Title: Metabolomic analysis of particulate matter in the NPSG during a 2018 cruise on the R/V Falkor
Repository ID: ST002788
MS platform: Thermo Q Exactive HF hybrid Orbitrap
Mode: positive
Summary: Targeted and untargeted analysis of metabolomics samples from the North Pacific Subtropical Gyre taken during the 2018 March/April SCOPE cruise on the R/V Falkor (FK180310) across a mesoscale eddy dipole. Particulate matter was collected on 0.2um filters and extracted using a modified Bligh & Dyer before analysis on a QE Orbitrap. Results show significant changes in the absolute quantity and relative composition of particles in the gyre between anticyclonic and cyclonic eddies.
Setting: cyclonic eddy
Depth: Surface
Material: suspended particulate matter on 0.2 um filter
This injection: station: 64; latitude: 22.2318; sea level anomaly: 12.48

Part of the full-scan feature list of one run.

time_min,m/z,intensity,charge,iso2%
6.21,140.082,7.0e4,-,-
6.21,191.090,6.4e4,-,-
6.21,143.107,6.3e4,-,-
6.21,358.880,5.6e4,-,-
6.21,345.191,5.4e4,-,-
6.21,338.181,5.2e4,-,-
6.22,188.071,1.1e5,-,-
6.22,208.116,6.6e4,-,-
6.24,279.159,4.9e4,-,-
6.25,448.254,6.0e4,-,-
6.25,315.301,5.2e4,-,-
6.25,200.128,4.9e4,-,-
6.27,95.050,1.1e5,-,-
6.27,205.097,9.8e4,-,-
6.27,315.143,5.4e4,-,-
6.27,284.149,5.1e4,-,-
6.27,366.249,4.6e4,-,-
6.28,94.066,1.6e5,-,-
6.28,175.112,6.3e4,-,-
6.28,93.041,5.9e4,-,-
6.30,139.087,5.1e4,-,-
6.31,402.249,4.6e4,-,-
6.31,186.160,4.5e4,-,-
6.33,225.112,1.8e5,-,-
6.33,151.123,1.3e5,-,-
6.33,227.091,6.8e4,-,-
6.33,142.055,5.5e4,-,-
6.34,244.118,5.3e4,-,-
6.34,187.945,4.7e4,-,-
6.36,285.030,7.6e4,-,-
6.36,166.071,5.2e4,-,-
6.37,195.102,1.4e5,-,-
6.37,96.958,6.8e4,-,-
6.37,235.133,4.7e4,-,-
6.40,271.191,5.3e4,-,-
6.40,114.055,5.3e4,-,-
6.43,225.079,3.0e5,-,-
6.43,201.025,1.9e5,-,-
6.43,221.118,5.9e4,-,-
6.43,259.154,4.4e4,-,-
6.45,244.093,1.4e5,-,-
6.45,129.091,1.3e5,-,-
6.45,223.133,1.1e5,-,-
6.45,220.118,7.6e4,-,-
6.45,295.191,5.6e4,-,-
6.46,151.075,1.1e5,-,-
6.46,188.038,9.6e4,-,-
6.46,184.097,5.6e4,-,-
6.46,139.087,5.5e4,-,-
6.46,354.051,5.3e4,-,-
6.46,147.984,5.2e4,-,-
6.48,112.051,3.3e5,-,-
6.48,155.070,2.2e5,-,-
6.48,185.081,1.7e5,-,-
6.48,167.071,1.7e5,-,-
6.48,317.160,6.5e4,-,-
6.48,257.101,5.2e4,-,-
6.48,192.123,4.6e4,-,-
6.51,186.113,3.1e5,-,-
6.51,177.058,6.9e4,-,-
6.51,153.102,5.7e4,-,-
6.51,223.097,5.1e4,-,-
6.53,69.045,9.5e4,-,-
6.57,140.107,5.2e4,-,-
6.59,144.085,7.0e4,-,-
6.60,146.154,8.8e4,-,-
6.60,198.113,8.3e4,-,-
6.60,295.190,5.9e4,-,-
6.60,60.065,4.7e4,-,-
6.62,158.081,3.5e5,-,-
6.62,159.117,5.5e4,-,-
6.63,174.113,2.2e5,-,-
6.63,190.108,2.2e5,-,-
6.63,111.044,1.7e5,-,-
6.63,221.084,1.3e5,-,-
6.63,137.984,8.4e4,-,-
6.63,216.123,7.5e4,-,-
6.63,218.103,6.3e4,-,-
6.63,101.108,6.2e4,-,-
6.63,167.118,5.8e4,-,-
6.63,121.973,5.4e4,-,-
6.63,288.144,5.3e4,-,-
6.63,119.069,5.0e4,-,-
6.63,84.045,4.9e4,-,-
6.63,182.067,4.7e4,-,-
6.63,121.966,4.6e4,-,-
6.65,153.127,6.8e4,-,-
6.65,152.082,6.2e4,-,-
6.65,113.071,4.9e4,-,-
6.66,176.092,2.3e5,-,-
6.66,171.065,1.6e5,-,-
6.66,192.102,7.3e4,-,-
6.66,159.065,6.2e4,-,-
6.66,438.270,6.1e4,-,-
6.66,247.167,5.7e4,-,-
6.66,344.207,5.4e4,-,-
6.66,155.982,4.9e4,-,-
6.68,325.088,2.1e5,-,-
6.68,184.109,1.2e5,-,-
6.68,156.051,7.7e4,-,-
6.68,175.036,6.8e4,-,-
6.68,196.021,6.5e4,-,-
6.68,157.097,5.9e4,-,-
6.68,122.970,5.7e4,-,-
6.70,153.091,3.7e5,-,-
6.70,153.054,3.7e5,-,-
6.70,213.110,2.2e5,-,-
6.70,328.086,1.8e5,-,-
6.70,135.030,1.7e5,-,-
6.70,83.050,7.7e4,-,-
6.70,346.186,7.7e4,-,-
6.70,376.197,6.7e4,-,-
6.70,273.170,5.5e4,-,-
6.70,88.040,5.4e4,-,-
6.70,221.154,5.2e4,-,-
6.71,285.145,3.5e5,-,-
6.71,193.010,1.8e5,-,-
6.71,154.086,1.2e5,-,-
6.71,256.079,1.2e5,-,-
6.71,170.089,1.2e5,-,-
6.71,216.107,9.5e4,-,-
6.71,138.028,9.3e4,-,-
6.71,165.051,6.1e4,-,-
6.71,237.112,5.5e4,-,-
6.71,318.228,5.1e4,-,-
6.73,250.129,1.2e5,-,-
6.73,280.264,1.0e5,-,-
6.73,215.065,9.2e4,-,-
6.73,98.061,8.4e4,-,-
6.73,207.138,7.4e4,-,-
6.73,202.108,7.1e4,-,-
6.73,93.041,6.8e4,-,-
6.73,422.239,6.5e4,-,-
6.73,186.160,6.4e4,-,-
6.73,330.191,6.4e4,-,-
6.73,110.035,6.1e4,-,-
6.73,272.186,5.9e4,-,-
6.73,317.160,5.8e4,-,-
6.73,404.265,5.7e4,-,-
6.76,216.080,5.3e4,-,-
6.77,127.076,2.8e5,-,-
6.77,201.112,1.6e5,-,-
6.77,284.927,7.5e4,-,-
6.77,147.984,5.3e4,-,-
6.79,81.071,1.4e5,-,-
6.79,172.097,9.5e4,-,-
6.79,259.118,7.2e4,-,-
6.79,173.117,6.4e4,-,-
6.79,188.092,6.3e4,-,-
6.79,105.074,5.9e4,-,-
6.80,127.112,7.0e4,-,-
6.80,101.080,5.4e4,-,-
6.82,127.050,9.3e4,-,-
6.85,126.066,1.7e5,-,-
6.85,168.102,1.6e5,-,-
6.85,275.149,7.7e4,-,-
6.85,85.065,7.7e4,-,-
6.85,300.181,6.2e4,-,-
6.85,240.123,6.1e4,-,-
6.87,157.086,2.0e5,-,-
6.87,172.116,8.0e4,-,-
6.87,203.092,6.7e4,-,-
6.87,138.100,6.2e4,-,-
6.87,251.985,5.3e4,-,-
6.88,168.069,3.2e5,-,-
6.88,206.139,1.1e5,-,-
6.88,183.138,7.3e4,-,-
6.88,153.128,7.1e4,-,-
6.88,188.942,5.3e4,-,-
6.90,121.973,5.9e4,-,-
6.91,331.175,6.8e4,-,-
6.91,411.989,6.7e4,-,-
6.91,424.254,5.7e4,-,-
6.91,62.019,4.9e4,-,-
6.93,122.032,2.1e5,-,-
6.93,163.033,1.7e5,-,-
6.93,86.061,1.5e5,-,-
6.93,85.029,1.0e5,-,-
6.93,147.081,5.8e4,-,-
6.93,139.087,5.4e4,-,-
6.93,325.164,5.3e4,-,-
6.93,151.035,4.8e4,-,-
6.94,94.546,3.1e5,-,-
6.94,244.935,1.1e5,-,-
6.94,130.050,7.7e4,-,-
6.94,158.015,6.2e4,-,-
6.94,126.092,5.6e4,-,-
6.94,344.207,4.6e4,-,-
6.96,166.086,3.9e5,-,-
6.96,189.123,1.4e5,-,-
6.96,218.103,6.3e4,-,-
6.96,177.058,5.9e4,-,-
6.96,122.970,5.8e4,-,-
6.96,310.311,4.6e4,-,-
6.97,158.154,1.5e5,-,-
6.97,187.144,6.7e4,-,-
6.97,124.031,6.2e4,-,-
6.97,108.081,5.4e4,-,-
6.97,159.117,5.2e4,-,-
7.02,72.081,3.7e5,-,-
7.02,93.041,5.1e4,-,-
7.02,222.149,4.9e4,-,-
7.03,173.081,7.6e4,-,-
7.03,225.123,7.2e4,-,-
7.03,113.071,4.6e4,-,-
7.05,124.004,1.5e5,-,-
7.05,228.135,1.4e5,-,-
7.05,194.085,1.3e5,-,-
7.05,198.149,6.5e4,-,-
7.05,111.067,5.2e4,-,-
7.05,101.108,5.0e4,-,-
7.05,251.985,4.6e4,-,-
7.05,222.134,4.5e4,-,-
7.06,191.074,2.5e5,-,-
7.06,103.956,9.3e4,-,-
7.06,373.094,9.1e4,-,-
7.06,229.107,8.6e4,-,-
7.06,84.081,6.5e4,-,-
7.06,260.186,4.7e4,-,-
7.08,357.191,5.7e4,-,-
7.08,223.097,4.9e4,-,-
7.08,223.987,4.8e4,-,-
7.08,154.050,4.7e4,-,-
7.09,80.132,3.1e5,-,-
7.09,244.118,6.6e4,-,-
7.09,106.066,6.2e4,-,-
7.09,125.130,6.1e4,-,-
7.09,414.162,5.0e4,-,-
7.09,140.107,4.8e4,-,-
7.09,149.060,4.5e4,-,-
7.11,198.124,2.0e5,-,-
7.11,123.007,1.4e5,-,-
7.11,221.024,8.1e4,-,-
7.11,83.086,4.7e4,-,-
7.12,63.064,1.2e5,-,-
7.14,354.051,4.8e4,-,-
7.15,153.102,5.4e4,-,-
7.17,219.990,9.2e4,-,-
7.17,346.186,5.8e4,-,-
7.17,122.105,5.1e4,-,-
7.17,138.028,4.8e4,-,-
7.17,119.069,4.8e4,-,-
7.18,94.546,3.0e5,-,-
7.18,131.118,1.5e5,-,-
7.18,237.987,7.1e4,-,-
7.20,232.118,6.3e4,-,-
7.20,272.186,5.4e4,-,-
7.20,232.191,4.9e4,-,-
7.21,220.155,5.4e4,-,-
7.23,123.117,2.2e5,-,-
7.23,142.086,7.5e4,-,-
7.23,173.117,5.4e4,-,-
7.23,330.191,4.9e4,-,-
7.23,185.092,4.9e4,-,-
7.23,273.170,4.8e4,-,-
7.23,227.092,4.7e4,-,-
7.23,348.238,4.6e4,-,-
7.23,336.326,4.5e4,-,-
7.23,116.002,4.5e4,-,-
7.24,118.123,6.7e4,-,-
7.24,147.984,5.6e4,-,-
7.24,84.045,5.5e4,-,-
7.24,182.024,5.2e4,-,-
7.24,139.087,4.9e4,-,-
7.26,140.038,8.0e4,-,-
7.26,450.270,6.5e4,-,-
7.26,192.102,6.3e4,-,-
7.26,331.175,5.6e4,-,-
7.26,226.144,5.5e4,-,-
7.26,329.196,5.0e4,-,-
7.26,113.071,4.8e4,-,-
7.27,95.050,1.0e5,-,-
7.27,225.149,7.7e4,-,-
7.27,200.092,5.4e4,-,-
7.27,169.069,5.3e4,-,-
7.27,183.113,5.1e4,-,-
7.27,240.123,5.1e4,-,-
7.27,101.071,4.6e4,-,-
7.27,317.160,4.6e4,-,-
7.29,87.056,5.8e4,-,-
7.29,152.082,5.5e4,-,-
7.32,156.079,6.3e4,-,-
7.32,151.035,5.5e4,-,-
7.33,164.101,6.6e4,-,-
7.33,221.117,4.9e4,-,-
7.35,122.072,5.3e4,-,-
7.35,274.201,5.1e4,-,-
7.37,95.050,9.3e4,-,-
7.37,434.239,6.2e4,-,-
7.37,313.996,5.7e4,-,-
7.38,251.985,5.4e4,-,-
7.38,140.107,5.2e4,-,-
7.40,93.041,5.4e4,-,-
7.40,404.265,5.2e4,-,-
7.41,223.064,1.8e5,-,-
7.41,244.118,6.3e4,-,-
7.41,390.249,6.0e4,-,-
7.41,284.099,5.6e4,-,-
7.41,218.103,5.6e4,-,-
7.41,295.190,5.2e4,-,-
7.41,184.105,4.8e4,-,-
7.43,113.071,4.6e4,-,-
7.44,181.127,2.8e5,-,-
7.44,366.051,2.2e5,-,-
7.44,213.112,1.4e5,-,-
7.44,145.050,1.2e5,-,-
7.44,226.946,1.1e5,-,-
7.44,192.123,1.1e5,-,-
7.44,118.123,5.2e4,-,-
7.44,149.060,4.9e4,-,-
7.46,207.069,3.9e5,-,-
7.46,158.118,3.9e5,-,-
7.46,194.118,2.8e5,-,-
7.46,191.107,7.1e4,-,-
7.46,227.091,5.6e4,-,-
7.46,337.205,5.3e4,-,-
7.46,274.129,5.3e4,-,-
7.46,223.097,5.2e4,-,-
7.46,278.212,4.7e4,-,-
7.46,348.238,4.3e4,-,-
7.47,196.097,1.0e5,-,-
7.47,139.087,5.3e4,-,-
7.47,140.021,5.1e4,-,-
7.47,173.117,5.1e4,-,-
7.47,317.160,4.8e4,-,-
7.49,77.110,3.5e5,-,-
7.50,285.971,6.9e4,-,-
7.50,119.069,5.1e4,-,-
7.50,111.040,4.8e4,-,-
7.52,229.978,2.1e5,-,-
7.52,228.982,1.7e5,-,-
7.52,188.952,8.9e4,-,-
7.52,76.103,8.1e4,-,-
7.52,242.880,7.7e4,-,-
7.52,290.860,6.9e4,-,-
7.52,152.082,5.7e4,-,-
7.52,283.973,5.2e4,-,-
7.52,286.864,5.2e4,-,-
7.53,243.958,9.9e4,-,-
7.53,187.955,7.3e4,-,-
7.53,161.133,4.3e4,-,-
7.55,184.133,5.7e4,-,-
7.55,336.326,4.8e4,-,-
7.56,101.080,5.4e4,-,-
7.58,144.085,1.2e5,-,-
7.58,154.072,1.1e5,-,-
7.58,288.862,1.1e5,-,-
7.58,224.949,8.2e4,-,-
7.58,220.118,8.1e4,-,-
7.58,202.932,6.7e4,-,-
7.58,165.063,5.3e4,-,-
7.58,101.108,4.8e4,-,-
7.58,137.133,4.2e4,-,-
7.58,343.175,4.2e4,-,-
7.59,283.907,2.0e5,-,-
7.59,281.909,8.5e4,-,-
7.59,237.112,4.8e4,-,-
7.59,264.181,4.7e4,-,-
7.61,94.546,3.4e5,-,-
7.61,202.967,2.0e5,-,-
7.61,156.102,1.2e5,-,-
7.61,200.934,7.7e4,-,-
7.61,225.123,6.1e4,-,-
7.62,234.134,2.3e5,-,-
7.62,204.965,2.1e5,-,-
7.62,225.079,1.7e5,-,-
7.62,95.050,1.2e5,-,-
7.62,285.905,1.1e5,-,-
7.62,241.960,1.1e5,-,-
7.62,185.920,9.6e4,-,-
7.62,183.922,9.0e4,-,-
7.62,242.947,8.6e4,-,-
7.62,165.063,4.9e4,-,-
7.62,244.878,4.7e4,-,-
7.62,272.186,4.6e4,-,-
7.64,198.089,8.0e4,-,-
7.64,259.154,4.4e4,-,-
7.65,116.002,5.9e4,-,-
7.65,172.181,4.3e4,-,-
7.67,330.191,5.0e4,-,-
7.68,84.056,5.0e4,-,-
7.68,149.060,4.9e4,-,-
7.70,106.087,3.1e5,-,-
7.70,95.049,1.0e5,-,-
7.70,139.087,5.0e4,-,-
7.71,157.097,7.7e4,-,-
7.71,190.144,6.2e4,-,-
7.71,143.030,4.6e4,-,-
7.71,71.050,4.5e4,-,-
7.73,94.546,3.1e5,-,-
7.73,124.038,1.0e5,-,-
7.73,226.022,5.5e4,-,-
7.76,84.012,1.8e5,-,-
7.76,357.191,5.6e4,-,-
7.76,127.112,5.6e4,-,-
7.78,177.058,2.0e5,-,-
7.78,225.021,1.8e5,-,-
7.78,152.074,1.1e5,-,-
7.78,226.108,6.7e4,-,-
7.78,188.092,5.2e4,-,-
